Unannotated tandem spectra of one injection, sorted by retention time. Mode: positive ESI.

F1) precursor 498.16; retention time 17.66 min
339.3542 26
370.1531 52
410.4154 24
441.4314 89
442.2531 30
461.7040 84
462.5503 21
466.2776 20
479.3121 66
480.3410 100

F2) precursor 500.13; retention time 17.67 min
251.2534 26
268.1571 33
384.2571 25
442.9089 27
462.4914 26
463.4639 82
464.4327 26
467.8535 35
481.3145 25
482.2967 100

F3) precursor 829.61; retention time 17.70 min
455.2611 30
456.3572 10
558.3135 10
582.3905 13
707.4728 10
726.5117 100
727.6598 49
754.3748 16
772.4955 36
773.5074 17

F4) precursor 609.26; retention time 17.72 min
297.1266 4
343.0710 3
437.1434 11
464.9386 27
483.1463 100
563.1077 5
573.3770 3
591.0261 5

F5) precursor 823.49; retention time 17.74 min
750.2720 7
751.3405 4
752.3508 5
785.3052 12
786.2664 46
787.2625 60
788.2316 100

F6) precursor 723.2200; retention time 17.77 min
495.4408 38
577.3472 33
594.9221 35
627.2787 28
658.7554 30
684.4396 65
686.1875 100
687.1726 54
688.3822 47
691.2501 47

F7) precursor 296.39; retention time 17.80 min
121.0996 6
141.0439 4
156.0591 4
170.2037 4
183.1817 5
195.2031 3
243.1776 9
261.1434 15
279.1896 100

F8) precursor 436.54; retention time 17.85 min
302.2089 6
338.1547 23
339.1914 2
400.2860 100
401.2718 16

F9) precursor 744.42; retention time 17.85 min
461.0971 7
499.1992 11
523.3986 100
531.5184 8
547.3182 20
694.1821 7
713.4338 19
725.6387 7
726.2942 56
727.6831 10

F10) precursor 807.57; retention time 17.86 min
288.9029 17
450.2940 7
519.0447 17
536.0223 7
589.2998 8
680.2611 100
709.9452 8
747.5793 7
772.5637 10
789.3995 9

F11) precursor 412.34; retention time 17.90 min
177.0321 6
323.2653 4
338.7268 4
352.3705 3
356.2732 12
358.2295 6
376.1924 5
394.0856 100
395.3604 3
403.2601 10

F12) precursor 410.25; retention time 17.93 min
159.1847 2
162.2130 8
163.1895 3
177.0497 6
180.2297 7
198.2084 4
268.3004 2
356.3304 14
374.1943 14
392.2435 100

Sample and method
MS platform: LTQ Advantage Max spectrometer
Run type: standard
Method: LTQ Advantage Max
Title: Cyanobacteria, secondary metabolites
